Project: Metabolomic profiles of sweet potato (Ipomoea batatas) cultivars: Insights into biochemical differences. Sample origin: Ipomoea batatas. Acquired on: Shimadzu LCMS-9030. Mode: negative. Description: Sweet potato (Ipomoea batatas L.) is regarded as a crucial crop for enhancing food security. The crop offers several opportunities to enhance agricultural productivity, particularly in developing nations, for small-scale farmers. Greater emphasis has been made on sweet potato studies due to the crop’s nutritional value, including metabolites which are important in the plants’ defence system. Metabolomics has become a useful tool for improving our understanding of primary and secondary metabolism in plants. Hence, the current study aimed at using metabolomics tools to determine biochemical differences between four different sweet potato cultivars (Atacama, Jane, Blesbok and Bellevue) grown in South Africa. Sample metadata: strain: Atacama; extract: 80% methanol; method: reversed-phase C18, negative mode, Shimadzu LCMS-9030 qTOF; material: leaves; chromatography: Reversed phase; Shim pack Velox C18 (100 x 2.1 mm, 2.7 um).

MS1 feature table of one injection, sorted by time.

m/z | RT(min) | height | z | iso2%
708.6445 | 3.23 | 2.1e3 | - | -
706.9170 | 3.23 | 1.5e3 | - | -
708.7076 | 3.23 | 1.3e3 | - | -
708.0219 | 3.23 | 3.2e3 | - | -
728.1747 | 3.23 | 2.7e3 | - | -
709.7748 | 3.23 | 2.0e3 | - | -
709.6621 | 3.23 | 1.5e3 | - | -
709.0250 | 3.23 | 3.6e3 | - | -
192.0202 | 3.23 | 1.1e3 | - | -
471.0243 | 3.24 | 2.6e3 | - | -
709.5589 | 3.24 | 1.5e3 | - | -
481.0013 | 3.24 | 1.3e3 | - | -
708.8038 | 3.24 | 2.7e3 | - | -
354.0567 | 3.24 | 1.1e3 | - | -
351.7098 | 3.24 | 1.1e3 | - | -
355.4189 | 3.24 | 1.0e3 | - | -
353.8754 | 3.25 | 2.3e3 | - | -
709.3687 | 3.25 | 1.6e3 | 3 | -
723.1790 | 3.25 | 1.2e3 | - | -
351.5549 | 3.25 | 1.1e3 | - | -
710.2776 | 3.25 | 2.0e3 | - | -
721.1635 | 3.25 | 1.8e3 | - | -
734.1432 | 3.25 | 1.7e3 | - | -
709.4924 | 3.25 | 1.6e3 | - | -
174.0487 | 3.26 | 1.3e3 | - | -
472.0265 | 3.26 | 1.3e3 | - | -
711.1432 | 3.26 | 1.1e3 | - | -
465.0790 | 3.26 | 2.9e3 | 1 | -
671.1663 | 3.26 | 1.3e3 | - | -
906.2139 | 3.26 | 1.1e3 | - | -
772.0955 | 3.26 | 1.0e3 | - | -
710.0569 | 3.26 | 3.0e3 | - | -
710.1206 | 3.26 | 1.5e3 | - | -
707.0600 | 3.27 | 1.7e3 | - | -
454.0155 | 3.27 | 1.4e3 | - | -
443.0838 | 3.27 | 1.9e3 | - | -
707.0385 | 3.27 | 1.5e3 | - | -
173.0045 | 3.27 | 1.2e3 | - | -
192.0152 | 3.28 | 1.1e3 | - | -
351.0725 | 3.29 | 3.9e3 | - | -
379.5440 | 3.29 | 1.1e3 | - | -
737.1500 | 3.29 | 1.1e3 | - | -
721.1994 | 3.30 | 2.2e3 | 1 | -
865.2058 | 3.30 | 1.6e3 | - | -
436.0739 | 3.30 | 1.3e3 | - | -
173.0078 | 3.30 | 1.1e3 | - | -
707.1156 | 3.31 | 1.2e3 | - | -
407.0072 | 3.31 | 1.1e3 | - | -
353.5967 | 3.32 | 2.0e3 | - | -
707.8256 | 3.32 | 1.2e3 | - | -
354.0551 | 3.32 | 1.2e3 | - | -
367.1038 | 3.32 | 4.1e3 | - | -
787.1957 | 3.32 | 1.1e3 | - | -
549.1115 | 3.33 | 1.3e3 | - | -
707.3805 | 3.33 | 1.2e3 | - | -
178.9995 | 3.33 | 1.1e3 | - | -
484.1038 | 3.33 | 1.6e3 | - | -
383.0082 | 3.33 | 2.7e3 | - | -
452.0059 | 3.33 | 2.4e3 | - | -
728.1554 | 3.34 | 2.7e3 | - | -
437.0419 | 3.34 | 2.1e3 | - | -
498.0108 | 3.34 | 1.4e3 | - | -
368.1070 | 3.34 | 1.0e3 | - | -
707.7997 | 3.34 | 2.1e3 | - | -
455.0147 | 3.35 | 1.0e3 | - | -
467.1235 | 3.35 | 1.7e3 | - | -
416.0840 | 3.35 | 1.0e3 | - | -
532.1188 | 3.35 | 1.4e3 | - | -
376.0736 | 3.36 | 3.4e3 | 1 | -
391.0449 | 3.36 | 1.5e3 | - | -
737.1886 | 3.36 | 1.2e3 | - | -
599.1988 | 3.36 | 1.0e3 | - | -
753.1955 | 3.36 | 1.9e3 | - | -
411.0470 | 3.36 | 3.5e3 | 1 | 41
548.1135 | 3.36 | 1.0e3 | - | -
303.0543 | 3.37 | 1.9e3 | - | -
466.0206 | 3.37 | 2.1e3 | - | -
579.2305 | 3.38 | 1.2e3 | - | -
511.1101 | 3.38 | 1.9e3 | - | -
503.1411 | 3.38 | 1.3e3 | - | -
273.0075 | 3.38 | 1.3e3 | - | -
438.0467 | 3.38 | 1.1e3 | - | -
443.0578 | 3.39 | 1.9e3 | - | -
449.0855 | 3.39 | 1.6e3 | - | -
805.2059 | 3.39 | 1.7e3 | 1 | -
467.1602 | 3.40 | 1.9e3 | 1 | -
511.1468 | 3.40 | 2.5e3 | - | -
509.1308 | 3.40 | 2.0e3 | - | -
858.1669 | 3.40 | 1.3e3 | - | -
413.1674 | 3.40 | 1.2e3 | - | -
443.1931 | 3.40 | 3.1e3 | - | -
400.1015 | 3.40 | 1.4e3 | - | -
429.1041 | 3.40 | 1.2e3 | - | -
423.0858 | 3.40 | 1.1e3 | - | -
455.1026 | 3.41 | 2.5e3 | - | -
427.0884 | 3.41 | 2.0e3 | 1 | -
281.0700 | 3.41 | 1.1e3 | - | -
549.0910 | 3.41 | 1.1e3 | - | -
813.2470 | 3.41 | 9.8e2 | - | -
337.0929 | 3.42 | 2.7e3 | - | -
717.1665 | 3.42 | 2.1e3 | 1 | -
706.1026 | 3.42 | 1.7e3 | 1 | -
691.1897 | 3.42 | 1.5e3 | 1 | -
385.1147 | 3.42 | 2.6e3 | 1 | 23
330.0948 | 3.42 | 1.1e3 | - | -
459.1514 | 3.43 | 4.4e3 | - | -
157.0501 | 3.43 | 1.2e3 | - | -
515.1400 | 3.43 | 2.7e3 | - | -
545.1479 | 3.43 | 2.2e3 | - | -
409.0760 | 3.43 | 1.9e3 | - | -
705.0993 | 3.43 | 3.8e3 | - | -
343.0927 | 3.43 | 1.5e3 | - | -
465.1054 | 3.43 | 9.8e2 | - | -
485.1292 | 3.44 | 1.0e3 | - | -
290.9642 | 3.44 | 2.0e3 | - | -
745.1590 | 3.44 | 1.4e3 | - | -
769.2082 | 3.44 | 1.3e3 | - | -
693.1644 | 3.44 | 1.0e3 | - | -
561.1262 | 3.44 | 1.7e3 | - | -
357.1197 | 3.44 | 1.2e3 | - | -
473.0983 | 3.44 | 1.2e3 | - | -
447.0981 | 3.44 | 1.1e3 | - | -
737.1947 | 3.45 | 2.9e3 | 1 | -
545.1347 | 3.45 | 2.8e3 | - | -
683.1861 | 3.45 | 2.0e3 | - | -
319.1333 | 3.45 | 1.0e3 | - | -
651.1576 | 3.45 | 3.6e3 | 1 | 26
391.0651 | 3.45 | 2.2e3 | - | -
411.0039 | 3.45 | 1.5e3 | - | -
383.0990 | 3.46 | 2.9e3 | - | -
657.1680 | 3.46 | 2.7e3 | - | -
501.1298 | 3.46 | 1.2e3 | - | -
501.1319 | 3.46 | 1.1e3 | - | -
207.0510 | 3.46 | 2.8e3 | - | -
377.0556 | 3.46 | 2.2e3 | 1 | -
357.0613 | 3.46 | 2.1e3 | - | -
403.0676 | 3.46 | 2.1e3 | 1 | -
429.0141 | 3.46 | 2.0e3 | - | -
415.1256 | 3.46 | 1.8e3 | - | -
467.0162 | 3.46 | 1.7e3 | - | -
315.1091 | 3.46 | 1.2e3 | - | -
727.1549 | 3.46 | 1.0e3 | - | -
467.1234 | 3.47 | 2.8e3 | 1 | -
417.5889 | 3.47 | 1.7e3 | - | -
589.1215 | 3.47 | 1.2e3 | - | -
371.0921 | 3.47 | 3.0e3 | - | -
449.1079 | 3.47 | 1.6e3 | - | -
595.1303 | 3.47 | 1.6e3 | - | -
611.0333 | 3.47 | 1.1e3 | - | -
487.1253 | 3.47 | 2.9e3 | 1 | -
803.1698 | 3.47 | 1.7e3 | - | -
423.0939 | 3.47 | 1.2e3 | - | -
553.0979 | 3.48 | 1.9e3 | 1 | -
693.1339 | 3.48 | 1.2e3 | - | -
697.1403 | 3.48 | 2.4e3 | - | -
305.0029 | 3.48 | 2.2e3 | - | -
555.1138 | 3.48 | 1.6e3 | - | -
661.1187 | 3.48 | 1.1e3 | - | -
636.1379 | 3.48 | 1.2e3 | - | -
219.0510 | 3.48 | 1.1e3 | - | -
825.1938 | 3.49 | 2.4e3 | - | -
675.1603 | 3.49 | 2.3e3 | - | -
305.0175 | 3.49 | 1.8e3 | - | -
418.0903 | 3.49 | 1.1e3 | - | -
441.1617 | 3.49 | 1.0e3 | - | -
909.2297 | 3.49 | 3.2e3 | 1 | -
515.1212 | 3.49 | 2.9e3 | 1 | -
655.1122 | 3.49 | 1.1e3 | - | -
635.1305 | 3.49 | 2.6e3 | - | -
463.1469 | 3.49 | 1.5e3 | - | -
477.9542 | 3.49 | 1.1e3 | - | -
649.1004 | 3.49 | 1.0e3 | - | -
891.2224 | 3.50 | 1.6e3 | - | -
306.2579 | 3.50 | 1.1e3 | - | -
968.2090 | 3.50 | 1.1e3 | - | -
305.5025 | 3.50 | 1.6e3 | - | -
306.1756 | 3.50 | 1.2e3 | 2 | -
306.6124 | 3.50 | 1.0e3 | - | -
305.8467 | 3.50 | 1.0e3 | - | -
826.1965 | 3.50 | 1.0e3 | 1 | -
897.1422 | 3.51 | 1.8e3 | 1 | -
306.2994 | 3.51 | 1.3e3 | 3 | -
821.1992 | 3.51 | 1.3e3 | - | -
305.6813 | 3.51 | 1.2e3 | - | -
305.7205 | 3.51 | 1.6e3 | - | -
861.1904 | 3.51 | 1.5e3 | - | -
305.6040 | 3.51 | 1.4e3 | - | -
305.3872 | 3.51 | 1.2e3 | - | -
306.3436 | 3.51 | 1.2e3 | - | -
225.1135 | 3.51 | 9.9e2 | - | -
712.0785 | 3.51 | 2.2e3 | - | -
703.1311 | 3.51 | 2.2e3 | - | -
713.0838 | 3.51 | 2.0e3 | 1 | 44
305.4137 | 3.51 | 1.9e3 | - | -
305.2959 | 3.51 | 1.7e3 | - | -
305.5256 | 3.51 | 1.5e3 | - | -
305.7037 | 3.51 | 9.8e2 | - | -
853.1884 | 3.52 | 3.3e3 | 1 | -
305.4389 | 3.52 | 2.4e3 | - | -
723.1779 | 3.52 | 1.7e3 | - | -
306.1986 | 3.52 | 1.2e3 | 3 | -
225.0610 | 3.52 | 1.2e3 | - | -
306.3676 | 3.52 | 1.1e3 | - | -
760.0959 | 3.52 | 3.8e3 | - | -
658.1572 | 3.52 | 2.2e3 | - | -
697.1181 | 3.52 | 2.1e3 | 1 | -
305.6391 | 3.52 | 1.9e3 | - | -
910.2219 | 3.52 | 1.1e3 | - | -
762.1032 | 3.52 | 1.1e3 | - | -
306.5873 | 3.52 | 1.1e3 | - | -
364.0791 | 3.52 | 1.0e3 | - | -
306.2387 | 3.52 | 9.9e2 | - | -
859.1750 | 3.52 | 2.0e3 | - | -
982.2284 | 3.52 | 1.6e3 | - | -
763.1061 | 3.52 | 1.0e3 | - | -
354.3895 | 3.53 | 1.1e3 | 3 | -
704.1363 | 3.53 | 1.0e3 | - | -
451.0599 | 3.53 | 4.3e3 | 1 | -
952.2469 | 3.53 | 3.7e3 | 1 | -
356.0986 | 3.53 | 2.5e3 | - | -
306.2197 | 3.53 | 1.1e3 | - | -
309.0755 | 3.53 | 1.0e3 | - | -
361.0610 | 3.53 | 1.0e3 | - | -
761.1015 | 3.54 | 2.3e3 | - | -
353.7212 | 3.54 | 1.2e3 | 3 | -
353.5564 | 3.54 | 1.3e3 | 2 | -
427.0704 | 3.54 | 1.1e3 | - | -
354.4329 | 3.54 | 1.0e3 | - | -
983.2257 | 3.54 | 1.1e3 | - | -
557.1522 | 3.55 | 1.5e3 | - | -
751.1485 | 3.55 | 1.3e3 | - | -
353.4575 | 3.55 | 1.3e3 | 3 | -
353.6010 | 3.55 | 1.3e3 | - | -
354.2086 | 3.55 | 1.1e3 | - | -
354.3263 | 3.55 | 1.0e3 | 3 | -
733.1456 | 3.55 | 2.2e3 | 1 | -
784.1517 | 3.55 | 1.9e3 | - | -
745.1367 | 3.55 | 1.7e3 | - | -
601.1420 | 3.55 | 1.3e3 | 1 | -
354.4107 | 3.55 | 1.1e3 | 3 | -
709.1354 | 3.55 | 1.1e3 | - | -
715.1712 | 3.55 | 1.7e3 | - | -
354.3019 | 3.55 | 1.1e3 | 3 | -
354.5136 | 3.56 | 1.0e3 | - | -
353.3636 | 3.56 | 1.0e3 | - | -
354.3661 | 3.56 | 1.2e3 | - | -
665.1464 | 3.57 | 4.4e3 | 1 | -
404.1503 | 3.57 | 3.1e3 | - | -
269.0820 | 3.57 | 1.8e3 | - | -
613.1359 | 3.57 | 1.2e3 | - | -
515.1364 | 3.57 | 4.5e3 | 1 | -
393.0389 | 3.57 | 1.5e3 | - | -
336.1095 | 3.57 | 1.3e3 | - | -
646.1792 | 3.57 | 3.3e3 | - | -
382.1148 | 3.57 | 2.1e3 | - | -
714.1727 | 3.57 | 1.7e3 | - | -
908.1973 | 3.57 | 1.3e3 | - | -
505.1012 | 3.57 | 1.3e3 | - | -
715.1329 | 3.57 | 1.1e3 | - | -
855.1960 | 3.58 | 1.4e3 | - | -
509.1314 | 3.58 | 2.5e3 | 1 | -
549.1225 | 3.58 | 2.3e3 | - | -
465.0775 | 3.58 | 1.3e3 | - | -
359.0771 | 3.58 | 1.3e3 | - | -
907.1934 | 3.58 | 2.3e3 | - | -
909.2094 | 3.58 | 1.5e3 | - | -
651.1040 | 3.58 | 1.5e3 | - | -
763.2437 | 3.58 | 1.3e3 | - | -
385.1516 | 3.58 | 1.2e3 | - | -
855.1657 | 3.58 | 1.2e3 | - | -
860.1773 | 3.58 | 1.1e3 | - | -
863.2271 | 3.58 | 1.0e3 | - | -
651.1556 | 3.59 | 1.6e3 | - | -
297.0982 | 3.59 | 1.6e3 | - | -
652.1763 | 3.59 | 1.6e3 | - | -
650.1521 | 3.59 | 1.5e3 | - | -
666.1598 | 3.59 | 1.3e3 | - | -
531.6457 | 3.59 | 1.0e3 | - | -
323.0411 | 3.59 | 3.1e3 | 1 | -
423.1313 | 3.59 | 2.6e3 | 1 | -
447.1515 | 3.59 | 1.7e3 | 1 | -
408.1667 | 3.59 | 1.3e3 | - | -
725.1668 | 3.59 | 1.3e3 | - | -
827.2137 | 3.60 | 1.5e3 | - | -
647.1812 | 3.60 | 1.3e3 | - | -
533.6135 | 3.60 | 1.1e3 | - | -
567.0926 | 3.60 | 4.3e3 | 1 | 50
295.0826 | 3.60 | 2.3e3 | - | -
618.1409 | 3.60 | 1.8e3 | - | -
475.1464 | 3.60 | 1.8e3 | - | -
653.1566 | 3.60 | 1.5e3 | - | -
437.1459 | 3.60 | 1.3e3 | - | -
267.0665 | 3.60 | 1.2e3 | - | -
465.0763 | 3.60 | 1.2e3 | - | -
391.1027 | 3.60 | 1.1e3 | - | -
852.2119 | 3.60 | 1.1e3 | - | -
377.1252 | 3.60 | 1.1e3 | - | -
531.6891 | 3.60 | 1.0e3 | - | -
627.1095 | 3.61 | 1.7e3 | - | -
274.0722 | 3.61 | 1.5e3 | - | -
297.0080 | 3.61 | 1.5e3 | - | -
901.2254 | 3.61 | 1.2e3 | - | -
623.3161 | 3.61 | 1.1e3 | - | -
490.0944 | 3.61 | 9.8e2 | - | -
551.1782 | 3.61 | 2.6e3 | 1 | -
137.0242 | 3.61 | 2.5e3 | - | -
223.0285 | 3.61 | 2.4e3 | - | -
447.0639 | 3.61 | 1.9e3 | - | -
872.2243 | 3.61 | 1.7e3 | - | -
642.1197 | 3.61 | 1.4e3 | - | -
737.1854 | 3.61 | 1.3e3 | - | -
585.6317 | 3.61 | 1.1e3 | - | -
891.1984 | 3.61 | 3.7e3 | 1 | 29
997.2672 | 3.61 | 2.7e3 | - | -
555.1125 | 3.61 | 2.2e3 | 1 | -
890.1891 | 3.61 | 1.7e3 | - | -
999.2767 | 3.61 | 1.2e3 | - | -
442.1016 | 3.61 | 1.1e3 | - | -
747.1612 | 3.61 | 1.1e3 | - | -
340.0551 | 3.61 | 1.0e3 | - | -
619.1444 | 3.61 | 1.0e3 | - | -
527.1071 | 3.61 | 1.0e3 | - | -
769.2060 | 3.62 | 2.9e3 | 1 | -
489.0925 | 3.62 | 2.4e3 | - | -
851.2073 | 3.62 | 1.9e3 | - | -
665.1674 | 3.62 | 1.8e3 | - | -
471.1115 | 3.62 | 1.5e3 | - | -
935.2405 | 3.62 | 1.1e3 | - | -
425.0618 | 3.62 | 1.0e3 | - | -
641.1162 | 3.62 | 3.5e3 | - | -
345.0984 | 3.62 | 2.0e3 | - | -
531.5983 | 3.62 | 1.6e3 | - | -
723.1662 | 3.62 | 1.6e3 | - | -
391.1407 | 3.62 | 1.0e3 | - | -
435.0961 | 3.62 | 4.2e3 | - | -
389.0885 | 3.62 | 4.2e3 | 1 | -
339.0515 | 3.62 | 3.9e3 | - | -
191.0184 | 3.62 | 2.5e3 | - | -
401.0887 | 3.62 | 1.4e3 | - | -
532.7112 | 3.62 | 1.4e3 | 3 | -
577.1216 | 3.62 | 1.4e3 | - | -
917.2321 | 3.62 | 1.3e3 | - | -
689.1373 | 3.62 | 1.3e3 | - | -
791.1734 | 3.62 | 1.2e3 | - | -
901.1702 | 3.62 | 1.0e3 | - | -
488.1291 | 3.63 | 3.5e3 | 1 | -
829.1886 | 3.63 | 2.2e3 | - | -
475.0894 | 3.63 | 1.9e3 | 1 | -
925.2240 | 3.63 | 1.7e3 | 1 | -
532.7370 | 3.63 | 1.6e3 | 1 | -
609.1438 | 3.63 | 1.5e3 | - | -
921.2115 | 3.63 | 1.4e3 | - | -
998.2724 | 3.63 | 1.3e3 | 1 | -
532.7945 | 3.63 | 9.9e2 | - | -
532.0351 | 3.63 | 9.9e2 | - | -
919.2851 | 3.63 | 1.9e3 | - | -
703.1528 | 3.63 | 1.9e3 | 1 | -
529.1027 | 3.63 | 1.6e3 | - | -
777.2631 | 3.63 | 1.6e3 | 1 | -
915.2208 | 3.63 | 1.6e3 | - | -
639.1569 | 3.63 | 1.2e3 | - | -
399.1299 | 3.63 | 1.2e3 | - | -
615.1095 | 3.63 | 1.1e3 | - | -
643.1081 | 3.64 | 2.4e3 | 1 | -
295.0518 | 3.64 | 1.8e3 | - | -
787.1840 | 3.64 | 1.7e3 | - | -
599.1022 | 3.64 | 1.6e3 | 1 | -
578.1594 | 3.64 | 1.1e3 | - | -
531.5443 | 3.64 | 1.1e3 | - | -
852.2008 | 3.64 | 1.0e3 | - | -
434.6060 | 3.64 | 3.3e3 | - | -
919.2654 | 3.64 | 2.6e3 | - | -
532.6829 | 3.64 | 1.4e3 | - | -
745.2360 | 3.64 | 1.2e3 | 1 | -
736.1618 | 3.64 | 1.1e3 | - | -
455.1543 | 3.64 | 3.0e3 | - | -
489.5932 | 3.64 | 1.5e3 | - | -
351.1294 | 3.64 | 1.4e3 | - | -
831.1934 | 3.64 | 1.3e3 | - | -
384.1020 | 3.64 | 1.2e3 | - | -
532.6557 | 3.64 | 1.1e3 | - | -
830.1924 | 3.64 | 1.0e3 | - | -
297.0652 | 3.65 | 3.8e3 | 1 | -
775.3403 | 3.65 | 1.8e3 | - | -
741.2619 | 3.65 | 1.3e3 | - | -
947.2427 | 3.65 | 1.3e3 | - | -
485.1401 | 3.65 | 1.2e3 | - | -
717.1464 | 3.65 | 1.1e3 | - | -
941.2704 | 3.65 | 1.8e3 | - | -
631.0410 | 3.65 | 1.7e3 | - | -
943.2684 | 3.65 | 1.3e3 | - | -
797.3229 | 3.65 | 1.2e3 | - | -
455.1008 | 3.65 | 1.0e3 | - | -
569.1250 | 3.65 | 1.0e3 | - | -
896.2056 | 3.65 | 1.0e3 | - | -
209.0457 | 3.65 | 1.0e3 | - | -
556.1331 | 3.65 | 2.0e3 | 2 | -
911.1878 | 3.65 | 1.2e3 | - | -
491.1290 | 3.65 | 1.1e3 | - | -
815.2120 | 3.65 | 1.1e3 | - | -
